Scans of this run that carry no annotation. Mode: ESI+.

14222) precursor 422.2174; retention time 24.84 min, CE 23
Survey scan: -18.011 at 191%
x 110.990 | height 25
x 117.965 | height 25
x 171.122 | height 23
x 202.078 | height 100
x 203.799 | height 24
x 215.189 | height 24
x 220.173 | height 22
x 235.201 | height 23
x 369.150 | height 26

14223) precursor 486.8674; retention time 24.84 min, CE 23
x 58.040 | height 14
x 62.921 | height 16
x 180.918 | height 14
x 202.078 | height 100
x 203.082 | height 14
x 236.948 | height 17
x 418.391 | height 14
x 461.993 | height 13

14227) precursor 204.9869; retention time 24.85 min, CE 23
x 49.978 | height 9
x 88.978 | height 19
x 106.083 | height 11
x 202.078 | height 51
x 204.987 | height 100

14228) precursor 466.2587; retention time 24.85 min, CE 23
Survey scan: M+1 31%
x 62.055 | height 20
x 74.107 | height 19
x 94.043 | height 19
x 130.000 | height 20
x 136.918 | height 18
x 202.078 | height 100
x 230.017 | height 18
x 383.280 | height 19
x 455.967 | height 22

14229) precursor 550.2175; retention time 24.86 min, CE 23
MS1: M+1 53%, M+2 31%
x 125.043 | height 20
x 202.078 | height 100
x 228.045 | height 21
x 450.106 | height 27

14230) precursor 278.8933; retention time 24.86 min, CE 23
x 75.873 | height 26
x 95.899 | height 21
x 101.985 | height 25
x 124.021 | height 23
x 138.935 | height 23
x 202.078 | height 100

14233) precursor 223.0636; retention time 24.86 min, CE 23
x 51.920 | height 11
x 52.975 | height 11
x 195.219 | height 11
x 202.078 | height 48
x 223.064 | height 100

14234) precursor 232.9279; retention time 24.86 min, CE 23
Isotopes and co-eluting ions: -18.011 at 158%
x 65.975 | height 18
x 69.038 | height 15
x 88.978 | height 17
x 192.918 | height 16
x 202.078 | height 100
x 203.085 | height 22

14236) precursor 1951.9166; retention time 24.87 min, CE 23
x 201.696 | height 22
x 202.078 | height 100
x 235.446 | height 26
x 298.161 | height 26
x 331.572 | height 27
x 356.374 | height 21
x 466.296 | height 24
x 832.068 | height 24
x 862.955 | height 25
x 874.429 | height 23
x 1230.780 | height 24
x 1542.830 | height 26
x 1906.599 | height 32

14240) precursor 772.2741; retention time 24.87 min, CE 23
x 100.369 | height 21
x 123.698 | height 21
x 202.078 | height 100
x 215.647 | height 18
x 225.042 | height 23
x 297.665 | height 20
x 309.478 | height 20
x 345.501 | height 22
x 415.686 | height 19

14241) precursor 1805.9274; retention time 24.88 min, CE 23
x 163.166 | height 21
x 202.078 | height 100
x 203.082 | height 27
x 352.392 | height 22
x 385.509 | height 27
x 397.486 | height 20
x 418.669 | height 24
x 534.109 | height 23
x 738.759 | height 29
x 1010.147 | height 23

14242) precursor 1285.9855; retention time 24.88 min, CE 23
x 171.002 | height 24
x 176.000 | height 21
x 202.078 | height 100
x 228.937 | height 24
x 373.676 | height 23
x 509.103 | height 24
x 1108.328 | height 26

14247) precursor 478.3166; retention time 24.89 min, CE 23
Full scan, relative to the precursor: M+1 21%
x 61.007 | height 31
x 72.981 | height 31
x 100.959 | height 30
x 109.995 | height 26
x 162.145 | height 29
x 202.078 | height 100
x 203.085 | height 26
x 238.962 | height 27
x 267.165 | height 28

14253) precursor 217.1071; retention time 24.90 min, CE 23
x 48.953 | height 15
x 76.051 | height 17
x 80.100 | height 16
x 82.979 | height 15
x 98.920 | height 16
x 103.059 | height 17
x 135.161 | height 19
x 155.070 | height 25
x 158.176 | height 17
x 202.077 | height 100
x 217.106 | height 90

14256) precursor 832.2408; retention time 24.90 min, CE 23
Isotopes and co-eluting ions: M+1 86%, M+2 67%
x 107.003 | height 11
x 171.959 | height 13
x 177.078 | height 13
x 202.078 | height 55
x 204.757 | height 12
x 221.025 | height 14
x 239.096 | height 19
x 281.050 | height 16
x 299.062 | height 38
x 300.061 | height 16
x 327.766 | height 12
x 355.071 | height 100
x 356.071 | height 66
x 469.857 | height 14
x 504.108 | height 16
x 617.005 | height 12
x 636.040 | height 14
x 742.287 | height 11

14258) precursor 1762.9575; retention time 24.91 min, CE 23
x 153.409 | height 38
x 175.131 | height 29
x 202.078 | height 100
x 234.956 | height 33
x 250.839 | height 27
x 455.820 | height 29
x 522.971 | height 27
x 729.938 | height 31

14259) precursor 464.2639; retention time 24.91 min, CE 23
x 82.871 | height 24
x 168.120 | height 22
x 202.078 | height 100
x 351.120 | height 21
x 444.937 | height 25

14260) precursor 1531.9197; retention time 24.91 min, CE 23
x 158.510 | height 16
x 202.078 | height 100
x 370.479 | height 16
x 511.247 | height 16
x 1060.673 | height 21
x 1157.169 | height 20

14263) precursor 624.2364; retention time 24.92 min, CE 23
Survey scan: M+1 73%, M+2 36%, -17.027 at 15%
x 82.997 | height 26
x 202.078 | height 100
x 203.085 | height 34
x 221.085 | height 36
x 226.192 | height 23
x 295.105 | height 48

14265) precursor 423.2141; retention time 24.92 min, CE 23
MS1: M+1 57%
x 59.886 | height 8
x 83.037 | height 8
x 88.978 | height 10
x 107.992 | height 8
x 164.018 | height 10
x 168.078 | height 10
x 202.077 | height 38
x 331.323 | height 8
x 423.214 | height 100

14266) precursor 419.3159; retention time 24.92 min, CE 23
x 53.010 | height 20
x 112.046 | height 21
x 146.959 | height 19
x 162.176 | height 21
x 169.043 | height 19
x 202.078 | height 100

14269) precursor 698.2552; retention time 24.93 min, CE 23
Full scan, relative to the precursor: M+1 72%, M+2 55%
x 81.082 | height 16
x 88.978 | height 17
x 116.842 | height 20
x 144.964 | height 17
x 198.220 | height 18
x 202.078 | height 100
x 221.084 | height 41
x 239.095 | height 51
x 267.761 | height 17
x 295.104 | height 75
x 311.759 | height 16
x 369.122 | height 55
x 375.858 | height 19
x 450.705 | height 18
x 461.777 | height 17
x 528.494 | height 17
x 668.534 | height 21

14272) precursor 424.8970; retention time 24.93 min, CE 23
x 59.977 | height 19
x 76.076 | height 18
x 133.859 | height 19
x 202.077 | height 100
x 377.780 | height 24

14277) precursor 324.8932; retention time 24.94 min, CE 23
x 202.078 | height 100
x 256.906 | height 27
x 277.072 | height 23

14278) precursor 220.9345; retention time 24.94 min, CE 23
x 53.904 | height 15
x 88.978 | height 15
x 90.977 | height 100
x 106.855 | height 15
x 124.119 | height 13
x 147.811 | height 15
x 165.054 | height 16
x 202.078 | height 81

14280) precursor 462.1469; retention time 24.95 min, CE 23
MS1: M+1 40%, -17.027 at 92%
x 107.984 | height 18
x 114.975 | height 20
x 172.785 | height 20
x 202.078 | height 100
x 203.085 | height 22
x 383.380 | height 20
x 418.340 | height 20
x 421.765 | height 21

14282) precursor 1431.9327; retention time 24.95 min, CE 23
x 202.078 | height 100
x 413.834 | height 28
x 429.710 | height 32
x 714.733 | height 26
x 924.325 | height 31
x 1375.884 | height 31

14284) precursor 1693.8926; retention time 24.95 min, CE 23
x 156.421 | height 34
x 202.078 | height 100
x 220.871 | height 33
x 240.213 | height 33
x 277.345 | height 40
x 362.488 | height 38
x 684.480 | height 33
x 726.971 | height 44
x 776.762 | height 36
x 1248.229 | height 38
x 1387.867 | height 45
x 1666.722 | height 40

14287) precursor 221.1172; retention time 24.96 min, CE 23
x 59.066 | height 5
x 90.977 | height 30
x 202.078 | height 32
x 211.205 | height 7
x 221.117 | height 100

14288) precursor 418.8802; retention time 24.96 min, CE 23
x 64.068 | height 15
x 192.954 | height 14
x 202.078 | height 100
x 203.083 | height 19
x 221.964 | height 19
x 282.904 | height 21
x 345.820 | height 16
x 350.892 | height 20

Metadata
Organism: Homo sapiens
Mass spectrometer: Thermo Orbitrap Exploris 240
Study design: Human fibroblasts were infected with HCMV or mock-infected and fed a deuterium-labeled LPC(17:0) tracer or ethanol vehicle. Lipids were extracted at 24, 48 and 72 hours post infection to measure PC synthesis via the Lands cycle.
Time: 24 hours post infection
Material: cultured fibroblast cells
Strain: HFF-hTERT fibroblasts
Treatment: HCMV infection (TB40/E-GFP)
This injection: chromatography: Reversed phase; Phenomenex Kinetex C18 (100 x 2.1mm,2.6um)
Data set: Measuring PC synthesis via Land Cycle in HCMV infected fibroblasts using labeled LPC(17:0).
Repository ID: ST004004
